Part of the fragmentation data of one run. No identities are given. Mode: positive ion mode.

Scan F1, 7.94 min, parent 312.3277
83.0835 (49), 85.1014 (89), 87.0625 (74), 88.0779 (87), 95.0880 (74), 97.1029 (144), 107.9653 (53), 113.1360 (45), 125.1382 (110), 177.0468 (55), 177.0954 (40), 201.1658 (40), 239.1131 (59), 242.8529 (81), 243.1099 (42), 272.1821 (45), 310.3101 (98), 312.3293 (999)

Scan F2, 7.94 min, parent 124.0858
123.0923 (114), 124.0384 (42), 124.0875 (999)

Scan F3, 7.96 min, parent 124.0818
83.0537 (444), 107.0572 (422), 108.0643 (378), 116.9740 (999)

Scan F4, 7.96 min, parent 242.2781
85.0995 (606), 107.9666 (999), 162.9079 (817), 165.1088 (666), 218.1657 (606), 226.9092 (787), 233.8878 (606)

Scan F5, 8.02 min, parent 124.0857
84.0477 (63), 124.0878 (999)

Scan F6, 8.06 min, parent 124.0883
123.0877 (133), 123.9631 (24), 124.0356 (30), 124.0575 (30), 124.0871 (999)

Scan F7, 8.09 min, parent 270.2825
117.0927 (123), 135.0021 (156), 167.1798 (97), 190.8891 (52), 230.0704 (58), 230.1421 (188), 231.1291 (55), 241.2205 (68), 270.2802 (999)

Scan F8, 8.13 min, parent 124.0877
82.0625 (26), 116.9711 (67), 124.0871 (999)

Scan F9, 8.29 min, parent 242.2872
127.9672 (79), 129.0886 (66), 168.1419 (104), 173.0233 (72), 175.9570 (94), 184.8802 (60), 185.0252 (85), 197.0685 (63), 200.1203 (66), 226.1798 (53), 233.9030 (63), 242.2889 (999)

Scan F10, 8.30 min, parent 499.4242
80.9477 (124), 162.9050 (124), 183.0665 (105), 184.8883 (276), 214.1203 (99), 226.9426 (118), 263.9559 (102), 284.8113 (112), 285.8161 (149), 302.8310 (124), 313.2789 (149), 367.0466 (96), 452.4147 (99), 461.2773 (99), 481.2230 (102), 482.4610 (99), 483.4229 (130), 499.4259 (999)

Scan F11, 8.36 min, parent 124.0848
82.0634 (21), 83.0585 (31), 84.9457 (13), 116.9682 (14), 124.0868 (999)

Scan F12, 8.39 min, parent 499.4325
157.1283 (64), 162.9107 (98), 176.1375 (43), 202.9034 (84), 226.9529 (168), 252.8785 (43), 262.1972 (43), 282.8123 (48), 284.8247 (54), 335.1024 (52), 355.2764 (48), 391.1078 (54), 405.2415 (68), 443.0200 (59), 459.2558 (48), 481.4213 (143), 482.3940 (57), 499.4273 (999)

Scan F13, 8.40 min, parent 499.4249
155.0738 (46), 162.9069 (51), 184.8918 (67), 226.9500 (118), 233.1570 (59), 245.1452 (36), 284.8169 (152), 285.8130 (62), 303.8268 (46), 346.7948 (56), 352.2332 (44), 375.2031 (40), 411.6785 (38), 481.4265 (87), 482.4135 (63), 496.4331 (55), 497.2719 (39), 499.4305 (999)

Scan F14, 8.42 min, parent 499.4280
87.0422 (53), 89.0629 (69), 132.0995 (43), 137.1327 (45), 162.1183 (47), 162.9080 (116), 184.8883 (51), 226.9496 (102), 284.8145 (241), 302.8177 (45), 327.2858 (73), 360.1888 (45), 362.9272 (49), 369.7884 (47), 417.7827 (67), 481.4218 (55), 482.4229 (82), 499.4270 (999)

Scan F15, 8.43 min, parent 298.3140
79.0554 (80), 85.0256 (85), 104.9904 (72), 111.1175 (64), 125.0162 (53), 153.1612 (64), 184.8916 (155), 207.0253 (64), 207.0803 (43), 231.0653 (75), 242.8439 (64), 269.9638 (51), 281.1213 (88), 298.3097 (999)

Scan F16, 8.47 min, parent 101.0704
93.0559 (74), 101.0701 (999)

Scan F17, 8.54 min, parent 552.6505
140.0745 (28), 216.9205 (86), 272.9716 (25), 280.2602 (26), 282.2990 (33), 290.7356 (30), 294.2852 (30), 298.3450 (173), 299.3624 (72), 314.2935 (28), 342.7731 (33), 358.8820 (31), 379.0290 (32), 534.7274 (31), 535.5389 (47), 549.4168 (36), 550.5020 (29), 550.6308 (999)

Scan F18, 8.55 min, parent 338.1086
114.0901 (73), 152.0060 (77), 158.9612 (97), 184.8326 (125), 184.8912 (93), 187.1159 (65), 193.1022 (77), 207.0580 (73), 218.8656 (93), 220.8638 (109), 221.1506 (69), 226.2204 (117), 265.2455 (69), 325.7740 (121), 336.1953 (93), 336.3248 (154), 338.1074 (999)

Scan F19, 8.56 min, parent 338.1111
111.0802 (120), 121.1012 (134), 190.9038 (138), 191.1859 (87), 199.1925 (124), 212.0896 (157), 265.2147 (106), 294.8522 (83), 298.1265 (143), 300.8528 (134), 316.7040 (124), 318.8899 (92), 320.3288 (143), 321.2379 (129), 321.3240 (170), 322.1696 (129), 332.9906 (138), 338.1119 (999)

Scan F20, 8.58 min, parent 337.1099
110.1063 (23), 125.0188 (24), 140.9689 (16), 168.9809 (26), 196.0296 (17), 247.2455 (31), 268.8529 (20), 275.1960 (18), 282.2786 (32), 288.7030 (49), 290.8749 (17), 308.9110 (16), 321.3131 (27), 324.6917 (32), 331.2129 (16), 335.2988 (16), 337.1059 (999)

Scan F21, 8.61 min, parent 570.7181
147.1123 (266), 164.0087 (151), 200.9547 (341), 220.8568 (151), 226.9488 (206), 247.0779 (181), 284.8127 (196), 300.2870 (286), 353.8051 (191), 378.9460 (151), 398.9073 (181), 404.1319 (191), 429.7931 (176), 541.4800 (166), 554.5095 (231), 567.5511 (166), 568.5759 (406), 570.7188 (999)

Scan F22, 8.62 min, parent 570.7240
115.0755 (69), 164.0121 (72), 236.1388 (76), 312.3361 (101), 326.2713 (107), 336.9211 (65), 353.7984 (78), 364.2463 (95), 402.1986 (65), 402.7277 (80), 523.7975 (57), 532.3611 (116), 550.5541 (80), 551.5356 (88), 554.6755 (69), 568.5558 (128), 569.1957 (61), 570.7222 (999)

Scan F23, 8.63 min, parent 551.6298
90.9677 (62), 117.0916 (214), 133.1016 (64), 184.8485 (56), 184.8909 (62), 282.2833 (82), 283.2859 (111), 294.2894 (85), 295.2835 (66), 297.0648 (56), 298.3466 (270), 299.2528 (80), 301.3230 (64), 310.8430 (64), 383.0031 (62), 383.1806 (58), 549.4036 (58), 551.6360 (999)

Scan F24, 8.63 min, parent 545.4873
95.0826 (763), 184.8888 (999), 190.8987 (552), 218.1588 (526), 232.0910 (526), 243.9387 (526), 294.8648 (578), 298.3519 (526), 302.8370 (868), 334.9731 (605), 378.9979 (552), 411.1177 (605), 450.8745 (526), 498.8282 (631), 504.9922 (552), 528.4418 (605), 542.4117 (657), 543.4398 (631)

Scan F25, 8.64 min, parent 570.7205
157.9892 (67), 164.9199 (71), 175.1348 (69), 196.0394 (67), 233.1627 (80), 282.2777 (82), 284.8188 (133), 284.9535 (64), 285.8153 (120), 357.2848 (75), 400.9979 (62), 475.3427 (67), 489.9884 (62), 551.4515 (87), 567.4089 (78), 568.3033 (133), 568.5613 (146), 570.7247 (999)

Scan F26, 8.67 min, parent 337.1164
81.0706 (290), 104.9900 (333), 114.0912 (999), 172.0886 (275), 204.8960 (275), 252.8735 (232), 296.9250 (420), 335.2209 (377), 335.2741 (319)

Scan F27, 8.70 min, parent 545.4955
80.9480 (60), 117.9582 (60), 137.1101 (53), 140.9647 (65), 161.1305 (63), 184.8864 (55), 185.8889 (60), 305.3605 (93), 352.7896 (58), 389.2087 (63), 393.7123 (58), 397.3377 (63), 466.8794 (60), 501.2791 (58), 528.4190 (80), 542.9631 (85), 543.4158 (75), 545.4924 (999)

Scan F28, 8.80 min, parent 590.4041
186.1273 (66), 215.1371 (38), 216.9224 (61), 236.2372 (40), 264.2679 (45), 282.2998 (53), 292.3016 (61), 352.8063 (53), 352.8936 (80), 482.1632 (45), 486.9070 (37), 564.3835 (36), 576.5659 (101), 576.6035 (59), 587.4876 (35), 587.5494 (851), 588.5516 (275), 590.4000 (999)

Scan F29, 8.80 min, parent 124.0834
82.0615 (247), 83.0589 (999), 84.0563 (270), 108.0651 (370)

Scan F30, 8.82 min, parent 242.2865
107.0598 (35), 109.0270 (35), 120.0594 (38), 121.0849 (33), 144.9988 (25), 157.0535 (38), 162.9107 (26), 184.8875 (23), 192.8763 (38), 200.1228 (28), 216.0686 (30), 228.8954 (26), 242.2867 (999)

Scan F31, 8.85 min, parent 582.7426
80.9469 (370), 90.9770 (218), 162.9072 (258), 184.8874 (318), 267.8636 (271), 284.3049 (205), 287.9315 (218), 298.3162 (298), 302.7180 (212), 303.2272 (212), 322.2148 (331), 351.2496 (212), 354.8218 (232), 438.7952 (265), 496.3261 (212), 564.5703 (999), 565.5792 (596), 566.5632 (225)

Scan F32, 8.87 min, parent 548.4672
184.8798 (141), 189.0493 (99), 191.8941 (95), 268.7540 (107), 298.3495 (381), 299.3484 (164), 322.2347 (88), 342.8388 (95), 352.8216 (107), 369.9605 (99), 410.7562 (107), 412.8059 (145), 418.9569 (88), 423.2368 (84), 458.0905 (80), 485.3485 (95), 495.0123 (99), 548.4597 (999)

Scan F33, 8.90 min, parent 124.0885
83.0596 (8), 84.0727 (13), 116.9766 (11), 121.0620 (11), 124.0873 (999)

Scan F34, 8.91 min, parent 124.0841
83.0599 (24), 115.9656 (10), 124.0865 (999)

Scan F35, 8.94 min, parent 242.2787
85.1022 (999), 107.9663 (419), 122.0860 (451), 182.0511 (322), 184.8786 (435), 185.1898 (451), 202.8711 (306), 203.9964 (371), 205.1978 (339), 210.0878 (258), 214.1135 (355), 216.1337 (306), 218.1237 (371)

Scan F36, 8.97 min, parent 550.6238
111.1139 (14), 142.9409 (16), 153.1742 (19), 167.1382 (15), 191.9423 (20), 216.9219 (37), 257.1196 (17), 260.7568 (20), 283.2663 (30), 298.3517 (114), 299.3547 (37), 384.7492 (18), 410.5019 (15), 450.4125 (22), 547.5141 (23), 548.4358 (27), 548.4960 (34), 550.6292 (999)

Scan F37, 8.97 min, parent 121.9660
120.0053 (465), 121.9680 (999)

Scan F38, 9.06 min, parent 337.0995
79.0532 (999), 80.9455 (444), 114.1362 (721), 140.9608 (861), 151.0079 (694), 152.0076 (610), 166.0967 (805), 169.0313 (916), 170.0293 (721), 185.9935 (694), 201.8687 (500), 202.1694 (472), 217.0476 (444), 222.7858 (777), 252.8743 (500), 311.1492 (444), 319.8047 (916), 335.0847 (610)

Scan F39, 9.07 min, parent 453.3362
80.9464 (114), 184.1342 (79), 184.8899 (59), 187.0364 (999), 188.0416 (62), 208.9184 (62), 216.9142 (64), 247.8519 (57), 282.8240 (57), 284.8110 (262), 300.8295 (67), 317.1973 (57), 337.1096 (62), 386.3055 (57), 408.4408 (74), 424.2015 (59), 436.4186 (119), 453.3297 (596)

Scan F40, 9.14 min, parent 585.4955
121.1039 (333), 184.8880 (444), 190.8955 (363), 201.1659 (414), 248.8606 (333), 263.2878 (303), 300.8691 (323), 303.8415 (353), 320.8804 (333), 352.7994 (454), 357.2764 (959), 394.9610 (373), 432.9428 (333), 494.0013 (353), 565.5224 (313), 567.4940 (323), 582.3768 (394), 582.8734 (999)

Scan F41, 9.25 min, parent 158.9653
90.9770 (999), 117.9403 (83), 117.9639 (54)

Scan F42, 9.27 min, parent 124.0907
83.0604 (14), 84.0431 (13), 124.0870 (999)

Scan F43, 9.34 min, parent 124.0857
83.0608 (20), 124.0872 (999)

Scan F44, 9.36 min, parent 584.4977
80.9488 (731), 90.9775 (597), 96.9204 (414), 109.1018 (695), 125.1324 (402), 188.9073 (402), 189.1728 (341), 248.1694 (353), 265.2560 (853), 268.8986 (378), 283.2614 (999), 284.2686 (597), 494.9108 (341), 547.5134 (366), 564.5319 (402), 581.3823 (463), 582.9086 (719), 584.4946 (585)

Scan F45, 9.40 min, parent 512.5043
90.9794 (112), 95.0840 (94), 96.0876 (100), 132.9919 (94), 170.0345 (91), 183.0199 (85), 218.9227 (170), 228.2057 (97), 228.2341 (342), 256.2704 (242), 276.9557 (85), 284.2906 (339), 409.2498 (88), 476.4879 (97), 490.2843 (88), 494.4947 (975), 495.4974 (260), 512.5088 (999)

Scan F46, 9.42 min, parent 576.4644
80.9469 (48), 111.0834 (43), 132.9855 (48), 135.0055 (67), 158.9660 (39), 226.9402 (79), 259.0638 (45), 266.2827 (125), 312.3259 (40), 326.3718 (48), 396.9881 (47), 410.8685 (72), 443.8881 (53), 554.5397 (51), 573.5168 (79), 574.2947 (43), 574.3799 (53), 576.4659 (999)

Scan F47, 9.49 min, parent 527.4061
90.9746 (73), 158.9686 (91), 190.9033 (135), 191.9010 (150), 199.1294 (104), 203.1161 (73), 208.9173 (73), 226.9510 (260), 245.1489 (496), 250.2577 (189), 299.1953 (127), 327.2328 (236), 328.2353 (197), 524.5895 (109), 525.3128 (78), 525.3575 (174), 525.4534 (117), 527.4064 (999)

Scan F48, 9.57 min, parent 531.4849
90.9749 (112), 141.8621 (38), 158.9660 (339), 177.1168 (40), 184.8919 (49), 200.9547 (38), 201.1680 (44), 226.9286 (59), 226.9534 (704), 284.2489 (36), 294.9330 (37), 298.8716 (40), 330.7008 (37), 402.1927 (37), 463.0717 (36), 507.8534 (36), 529.5428 (47), 531.4885 (999)

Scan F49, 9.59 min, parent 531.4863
90.9760 (85), 123.0421 (24), 153.1178 (19), 158.9613 (84), 200.9507 (19), 208.0972 (24), 226.9532 (474), 227.9513 (19), 233.0765 (19), 258.9381 (22), 259.1437 (25), 350.7977 (19), 362.9250 (45), 366.0861 (24), 464.9146 (20), 490.9886 (19), 493.0435 (20), 531.4892 (999)

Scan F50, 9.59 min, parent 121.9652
103.9536 (77), 121.9661 (999)

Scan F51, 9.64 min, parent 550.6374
80.9456 (14), 101.0615 (16), 140.0655 (16), 157.1037 (16), 158.9636 (17), 216.9516 (17), 298.3481 (105), 314.0227 (18), 325.2111 (14), 325.2405 (17), 530.9626 (17), 547.4402 (17), 548.3492 (21), 548.4064 (17), 548.4993 (29), 548.5480 (26), 548.6431 (15), 550.6310 (999)

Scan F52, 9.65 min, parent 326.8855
90.9756 (999), 95.0444 (39), 104.0072 (32), 116.9757 (58), 122.9844 (41), 158.9659 (494), 190.0163 (58), 191.9027 (54), 193.0853 (39), 253.0625 (41), 258.8981 (36), 261.0764 (37), 262.9103 (56), 279.9044 (102), 281.0445 (46), 284.9170 (42), 286.9851 (44), 325.1497 (44)

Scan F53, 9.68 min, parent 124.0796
81.0553 (410), 81.0712 (220), 83.0587 (999)

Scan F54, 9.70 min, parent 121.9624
121.9639 (999), 122.0607 (81), 122.0953 (129)

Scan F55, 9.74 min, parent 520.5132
81.0575 (159), 90.9731 (283), 140.0694 (178), 206.1997 (154), 216.9237 (394), 226.9515 (283), 252.2693 (408), 254.1042 (149), 264.2089 (149), 264.2722 (999), 265.2724 (245), 282.2860 (240), 283.2906 (139), 295.1583 (139), 298.3373 (154), 321.1507 (139), 517.3420 (139), 520.5193 (658)

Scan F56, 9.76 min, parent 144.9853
121.9660 (999), 122.9723 (19), 123.9684 (38), 131.9618 (103), 133.9589 (12), 138.9554 (11), 139.9765 (11), 144.9830 (199)

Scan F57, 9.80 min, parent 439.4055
90.9748 (121), 120.0883 (38), 147.0659 (41), 184.8860 (49), 184.9872 (38), 201.0782 (33), 227.1302 (47), 239.0883 (39), 303.1785 (44), 312.9868 (46), 347.9973 (58), 356.9679 (41), 368.9916 (52), 396.0482 (39), 400.9854 (38), 412.2124 (60), 437.0381 (39), 439.4074 (999)

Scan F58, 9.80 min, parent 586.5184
87.0457 (74), 132.9857 (125), 158.9581 (77), 216.9184 (83), 226.9554 (125), 267.2162 (80), 284.9179 (130), 301.1253 (101), 314.9898 (110), 319.8727 (77), 395.1906 (80), 454.0107 (80), 536.3796 (95), 566.5473 (107), 583.3953 (160), 584.4645 (107), 584.5783 (122), 586.5229 (999)

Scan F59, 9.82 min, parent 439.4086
121.1047 (60), 136.0495 (57), 176.1481 (83), 183.0578 (55), 190.1475 (46), 200.9523 (48), 204.9876 (53), 216.9302 (46), 233.0291 (51), 258.9530 (60), 259.0687 (46), 269.1543 (53), 307.9768 (69), 369.0406 (69), 398.9981 (133), 404.9755 (51), 437.1588 (67), 439.4093 (999)

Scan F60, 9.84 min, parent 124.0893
83.0597 (17), 107.1179 (7), 124.0873 (999)

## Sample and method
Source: Homo sapiens
Acquired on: impact
Sample: extract: ethanol-water (9:1); time: day 24; material: feces; method: C18 reverse phase, ESI positive, Maxis Impact HD; clinical group: healthy
Title: Malawi Legume Study
